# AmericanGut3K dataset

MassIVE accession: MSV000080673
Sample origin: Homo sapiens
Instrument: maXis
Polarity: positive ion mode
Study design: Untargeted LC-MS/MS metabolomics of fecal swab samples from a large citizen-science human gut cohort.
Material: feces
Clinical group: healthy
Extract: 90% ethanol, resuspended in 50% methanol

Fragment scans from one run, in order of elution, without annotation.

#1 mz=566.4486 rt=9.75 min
- abundant (40-100%): 566.4429 310.3124 282.2779
- less abundant (10-40%): 564.7001 564.4681 564.3782 563.5050 563.4046 550.5230 549.5331 548.5041 546.5237 383.1820 334.1772 327.3218 326.2639 323.2006 311.3186 300.2904 282.2459 266.2850 265.2696 264.2674 233.2277 189.1604 181.1075 124.1187 117.0943

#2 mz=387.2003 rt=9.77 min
- abundant (40-100%): 387.1963 385.2583
- less abundant (10-40%): 385.2958 341.1933
- low abundance (0-10%): 361.1797 360.1197 355.2656 344.0971 340.3508 330.3177 319.0171 305.0090 283.1432 240.0086 233.1204 197.7887 126.0307 105.0719

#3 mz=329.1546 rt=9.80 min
- abundant (40-100%): 329.1550
- less abundant (10-40%): 283.1634 211.1471
- low abundance (0-10%): 327.2103 313.3341 310.2914 283.1476 263.8852 186.8748 183.0713 145.0997 88.0724

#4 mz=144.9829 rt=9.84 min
- abundant (40-100%): 131.9610 121.9665
- less abundant (10-40%): 144.9843
- low abundance (0-10%): 132.9659

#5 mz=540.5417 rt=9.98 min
- abundant (40-100%): 540.5350 522.5250 520.5111 282.2808 264.2681
- less abundant (10-40%): 538.5294 538.3333 538.2574 537.5351 521.5128 521.4656 252.2629 87.0412
- low abundance (0-10%): 537.4565 523.5369 371.1599 357.1960 303.3100 299.3045 283.2840 266.2782 265.2684 221.1337 196.0963 190.0917 178.1274 107.0799 78.0821

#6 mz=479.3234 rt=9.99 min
- abundant (40-100%): 479.3257 98.9846
- low abundance (0-10%): 477.3410 477.2753 477.1758 464.3893 456.9930 445.2861 438.0103 435.3566 393.3150 355.0128 335.1505 311.1377 310.1723 283.2560 283.1786 268.1741 267.1786 226.2247 221.1222 203.1287 199.0720 196.9308 179.1422 153.0082 142.9438 85.1013

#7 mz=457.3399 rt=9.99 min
- abundant (40-100%): 457.3440
- low abundance (0-10%): 455.3827 454.4199 363.3074 337.1782 314.1841 230.0249 155.0111

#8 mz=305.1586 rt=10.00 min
- abundant (40-100%): 305.1554
- less abundant (10-40%): 303.3113 303.1486 227.1304
- low abundance (0-10%): 301.8798 285.3000 249.1836 243.9252 236.9875 211.9403 181.8755

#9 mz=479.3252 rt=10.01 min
- abundant (40-100%): 479.3250 98.9844
- less abundant (10-40%): 311.1436 267.1721 124.9387
- low abundance (0-10%): 477.2891 437.0477 435.3692 431.3104 422.2635 417.2820 375.2354 309.1830 302.3371 295.0879 289.1774 272.8739 256.1628 238.9678 235.1246 191.1222 184.8887 151.1534 140.9017 116.9949 107.0775 85.1036 80.9717

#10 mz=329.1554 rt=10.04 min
- abundant (40-100%): 329.1555
- less abundant (10-40%): 310.3527 283.1500
- low abundance (0-10%): 327.2724 327.2199 310.3121 300.1678 293.1383 286.3211 282.2783 272.2043 212.0672 203.7606 179.0718 174.1368 159.9668 127.0822 90.9765

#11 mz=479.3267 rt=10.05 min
- abundant (40-100%): 479.3240 98.9838
- less abundant (10-40%): 267.1681
- low abundance (0-10%): 477.4082 476.5598 451.2146 437.9805 435.3630 431.3579 312.2571 311.1401 269.1693 229.0447 225.0439 179.1436 173.1366 170.0903 165.0943 124.9372 109.8479

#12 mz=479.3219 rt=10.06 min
- abundant (40-100%): 479.3251
- less abundant (10-40%): 98.9846
- low abundance (0-10%): 477.4526 477.2979 477.2237 436.3393 435.3539 425.2851 417.2312 362.1404 342.2196 332.1954 330.1749 325.7983 315.2918 277.0877 271.1724 267.1704 243.2797 227.1930 191.0405 163.0146 137.1191 116.9942 100.9843 91.0575 87.0473 80.9482

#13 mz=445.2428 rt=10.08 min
- abundant (40-100%): 445.2393
- less abundant (10-40%): 443.3364 443.2948
- low abundance (0-10%): 443.2558 443.2218 443.1272 442.9787 441.7038 438.2941 429.2469 429.0874 428.3616 420.1446 400.2352 399.2349 390.1064 385.1767 329.3011 278.9118 277.0879 251.0381 241.9977 223.2023 193.0455 165.0885 162.9999 139.0744 123.1196

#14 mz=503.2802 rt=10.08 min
- abundant (40-100%): 503.2796
- less abundant (10-40%): 501.3705 501.2996 500.3547 458.2666 457.2809
- low abundance (0-10%): 501.2189 500.4021 500.0667 493.7144 465.3145 461.3468 459.2628 458.3419 439.1694 400.9308 371.8578 351.1791 266.2501 241.1036 207.0051 168.0641 159.1038 140.0432 100.1117 91.0775

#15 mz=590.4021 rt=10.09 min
- abundant (40-100%): 590.3990 588.5433 587.5490
- less abundant (10-40%): 588.8893 588.4096 587.4286 582.7572 553.3686 546.7003 310.3080 309.3300 255.1841 193.1192 157.1028 117.0898
- low abundance (0-10%): 572.5242 556.5001 531.3831 511.2840 479.0132 437.3323 411.2777 369.2415 265.2730 233.1817 154.0964 146.1106 119.9518

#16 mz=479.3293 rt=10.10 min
- abundant (40-100%): 479.3228
- less abundant (10-40%): 98.9848
- low abundance (0-10%): 477.3246 477.2538 477.1422 476.7622 476.3023 476.2206 445.2588 436.3669 393.2078 360.2311 359.2560 322.3448 315.2307 310.9888 310.1872 285.1029 281.8852 267.1732 251.1240 219.1411 216.9260 207.1011 177.0098 139.1152 135.1130 109.1045

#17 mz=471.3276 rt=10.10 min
- abundant (40-100%): 471.3292
- less abundant (10-40%): 155.0068
- low abundance (0-10%): 469.4811 469.3379 469.2996 469.2216 432.2791 427.2791 426.3060 423.3436 414.4712 385.1519 382.4424 381.9990 362.9602 252.7203 154.0552 133.0833 121.0996

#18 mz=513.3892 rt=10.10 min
- abundant (40-100%): 513.3854
- less abundant (10-40%): 283.2710 283.1698 147.0397
- low abundance (0-10%): 511.3147 511.2608 510.9996 500.2053 493.4470 492.9573 469.9694 469.3172 467.2180 439.8014 431.3640 395.2237 333.2096 317.1133 311.1447 285.9810 257.2191 256.2606 203.1337 158.1229 151.1038 116.0465 98.9833 87.0456

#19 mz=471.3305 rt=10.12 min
- abundant (40-100%): 471.3282
- low abundance (0-10%): 469.3992 469.3316 469.2856 469.2435 469.1743 468.4518 468.3474 453.3750 427.2896 425.3723 348.2458 304.9803 304.1634 272.1653 229.0447 206.1266 171.1181 157.1375

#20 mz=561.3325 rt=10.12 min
- abundant (40-100%): 561.3255 559.3854
- less abundant (10-40%): 559.5189
- low abundance (0-10%): 559.2964 558.4518 516.3224 515.3195 513.4204 457.2763 443.3490 387.4297 324.1393 282.2758 278.1712 276.2732 259.2491 256.2693 191.1082 190.9974 173.0847 149.1311 146.0840 124.0883 124.0675 121.1008 119.0837 117.0904 107.0905

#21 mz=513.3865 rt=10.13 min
- abundant (40-100%): 513.3870 147.0422
- less abundant (10-40%): 511.4535 511.3636 510.2892 327.2104 256.2643
- low abundance (0-10%): 511.3989 510.3648 495.3948 495.2939 494.4328 466.3741 448.8040 412.3123 407.2886 354.9666 312.1753 302.8944 283.1472 265.1982 264.2637 242.8505 206.1035 201.1670 195.1073 185.1425 144.0745

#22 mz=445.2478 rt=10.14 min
- abundant (40-100%): 445.2438
- less abundant (10-40%): 443.3337 443.2916 399.2368
- low abundance (0-10%): 443.1951 441.3356 400.2607 353.9857 353.2216 341.1936 335.6966 334.1687 295.1825 290.9653 230.9924 161.0288 90.9778

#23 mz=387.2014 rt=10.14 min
- abundant (40-100%): 387.1985
- less abundant (10-40%): 385.2568 341.1921
- low abundance (0-10%): 385.3895 385.3624 373.3416 371.2276 370.1400 367.3828 358.2620 342.2060 309.1938 300.1219 283.1409 265.2186 223.0892 221.2216 193.0496 123.1195 81.0705

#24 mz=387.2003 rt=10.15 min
- abundant (40-100%): 387.1989
- less abundant (10-40%): 385.2913 385.2566
- low abundance (0-10%): 385.3841 385.3437 385.1150 371.2404 341.1875 327.2049 310.9266 296.3361 283.1580 278.0472 265.1649 225.1249 209.0961 147.1214 128.1484 83.9152

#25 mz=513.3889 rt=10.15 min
- abundant (40-100%): 513.3864
- less abundant (10-40%): 511.3240 160.8187 157.1005
- low abundance (0-10%): 511.8343 511.3975 511.3674 510.4422 470.3226 462.8902 411.3214 392.2099 385.3882 378.1992 314.9847 311.1752 283.2896 271.2531 251.1331 241.2329 229.2321 220.0774 205.1370 204.1051 179.0616 141.1186 85.1029 80.9456

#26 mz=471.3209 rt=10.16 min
- abundant (40-100%): 469.3186 468.2416
- less abundant (10-40%): 469.4432 469.2116 468.3284 468.1701 455.2699 452.3763 451.4285 409.1939 405.1729 401.3009 395.3757 351.1650 305.0946 261.1551 158.0988 156.0755 151.0392 147.1146 142.9408

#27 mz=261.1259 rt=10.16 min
- abundant (40-100%): 189.0982 161.0957
- less abundant (10-40%): 210.8895

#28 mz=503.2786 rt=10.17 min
- abundant (40-100%): 503.2843
- less abundant (10-40%): 501.3371 501.3063
- low abundance (0-10%): 501.4251 500.9764 457.2757 457.2269 441.8035 400.2240 399.2392 366.9775 353.2236 321.2072 292.1090 228.2036 227.1818 195.1149 192.0860 174.1227 163.0247 153.0538 115.9615 87.0505

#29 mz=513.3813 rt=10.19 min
- abundant (40-100%): 513.3829
- less abundant (10-40%): 511.4060 511.3598 510.3885 467.3753 451.2212 427.2621 309.2813 295.1867 283.2708 256.2627 228.1741 147.0380
- low abundance (0-10%): 510.4409 470.4053 470.3240 469.3097 466.3606 457.2183 455.3782 345.0157 344.9748 340.4076 283.2327 283.1872 229.1425 154.1297 133.0225

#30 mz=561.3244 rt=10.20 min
- abundant (40-100%): 561.3276 559.5196 559.3820
- low abundance (0-10%): 559.7631 559.6130 559.2546 558.4714 558.3640 547.3060 545.4916 536.3710 521.8593 516.3558 516.3221 515.3403 479.3329 463.1280 425.2319 392.9989 347.2085 319.0680 302.7080 292.2928 282.2622 222.9758 143.1362 124.0879 83.0873

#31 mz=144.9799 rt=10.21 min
- abundant (40-100%): 144.9826 131.9620 121.9663
- low abundance (0-10%): 123.9642 101.0619

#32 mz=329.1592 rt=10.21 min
- abundant (40-100%): 329.1587
- less abundant (10-40%): 327.3866 283.1491
- low abundance (0-10%): 327.1340 327.0906 301.0859 298.3145 283.1168 81.0671

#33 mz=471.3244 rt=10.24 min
- abundant (40-100%): 469.8084 469.3239 469.2872 469.2461 468.2509 411.1534 408.2546 313.1849 289.1764 267.1680 242.2830 231.2089 208.1799 137.1348 90.9748 89.0617
- less abundant (10-40%): 469.7470 428.9956 383.0670 380.3283 379.3119 349.1643 200.1953 171.1105

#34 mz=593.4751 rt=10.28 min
- abundant (40-100%): 593.4711
- less abundant (10-40%): 591.3738 590.3933
- low abundance (0-10%): 591.2286 590.9028 590.7404 590.6814 590.0581 590.0160 589.2945 575.5428 574.9990 574.5318 560.5223 549.9564 546.3447 522.3834 504.3170 493.8406 448.3012 399.2305 310.3088 309.3218 255.2338 177.1208 157.1156 147.1166 103.0350

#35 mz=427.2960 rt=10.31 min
- abundant (40-100%): 427.3021
- low abundance (0-10%): 425.2882 386.9869 365.2170 312.2778 302.0081 273.1560 221.1135 109.1083

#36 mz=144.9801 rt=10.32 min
- abundant (40-100%): 131.9604 121.9660
- less abundant (10-40%): 144.9825
- low abundance (0-10%): 123.9708 122.9701

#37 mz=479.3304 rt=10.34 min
- abundant (40-100%): 479.3278
- low abundance (0-10%): 477.2333 476.2586 419.2265 418.3465 397.1548 346.2368 293.0984 124.9406 121.0991 98.9851 87.0467

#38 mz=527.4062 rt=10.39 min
- abundant (40-100%): 527.4068
- less abundant (10-40%): 525.2805 524.8235 524.3296 161.0529
- low abundance (0-10%): 525.8542 525.5458 525.4468 525.3653 525.2190 524.4451 524.2789 509.4166 509.3179 507.2689 486.9745 468.3552 465.3485 412.3358 411.3185 322.3433 283.1307 235.0939 227.1889 181.9435 171.0793 144.1056 133.0872

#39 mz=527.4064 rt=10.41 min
- abundant (40-100%): 527.4023
- less abundant (10-40%): 525.2929 161.0557
- low abundance (0-10%): 524.8372 524.2788 508.4782 485.2990 466.2469 439.2104 412.3146 411.3316 345.2137 331.2341 266.1506 259.2832 247.1553 227.2012 221.7781 219.0309 199.0122 179.0608 178.0872 144.1011 121.1043 115.0515 107.0858

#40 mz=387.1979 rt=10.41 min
- abundant (40-100%): 387.2002
- less abundant (10-40%): 385.2921 385.2595 341.1880
- low abundance (0-10%): 385.1928 384.3833 382.7915 371.2251 362.1444 359.2314 342.1970 337.8276 293.0824 283.1536 216.9193 121.0970 89.0622

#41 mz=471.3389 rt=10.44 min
- abundant (40-100%): 469.3531 469.3083 468.1055 466.8379 463.9055 456.1469 422.4331 401.0023 399.7321 369.8263 337.1525 182.1514 169.0785
- less abundant (10-40%): 319.0230

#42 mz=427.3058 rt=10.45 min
- abundant (40-100%): 427.3039
- low abundance (0-10%): 425.4495 425.3157 425.0783 366.2032 291.1929 266.2591 261.0683 243.0063 231.0518 205.1234 149.1336 145.0505 117.9608 90.9774

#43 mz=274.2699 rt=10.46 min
- abundant (40-100%): 256.2726 88.0766

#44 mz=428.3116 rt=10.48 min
- abundant (40-100%): 403.9685 391.2435 383.2357 238.1725 225.0443 202.1578 180.0748 167.0666 163.1122 161.1308 95.0887

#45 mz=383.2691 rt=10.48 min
- abundant (40-100%): 381.2826 381.2103 341.1953 338.3411 226.0985 125.0204

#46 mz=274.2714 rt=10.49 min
- abundant (40-100%): 274.2745
- low abundance (0-10%): 256.2694 207.0274 161.0848 121.0994

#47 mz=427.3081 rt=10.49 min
- abundant (40-100%): 427.3062
- low abundance (0-10%): 425.3357 425.2990 425.2117 412.0263 411.1573 381.2570 341.1565 333.0869 295.2914 294.9369 216.1520 214.2330 165.0894 90.9731 89.0594

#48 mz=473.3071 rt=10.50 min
- abundant (40-100%): 471.3297
- less abundant (10-40%): 473.3141
- low abundance (0-10%): 471.2215 470.4658 470.3230 466.2220 443.3457 435.3499 434.8912 430.9829 427.2494 411.3346 403.4158 362.7495 337.0024 307.7842 262.0212 261.8040 251.0488 243.9727 98.9808

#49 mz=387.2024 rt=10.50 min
- abundant (40-100%): 387.2001 341.1960
- less abundant (10-40%): 385.2562
- low abundance (0-10%): 369.1820 369.0050 368.3934 368.2191 356.3301 286.9940 285.2774 283.1471 260.2521 243.1953 206.1787 198.9931 190.9016 177.1242 133.0682

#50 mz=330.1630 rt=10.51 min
- abundant (40-100%): 330.1669 328.3673 312.3260 297.7464 283.1412 207.1306 153.1183 124.0869
- less abundant (10-40%): 328.3189 306.7465 285.1833 183.0752 91.9799 90.9775
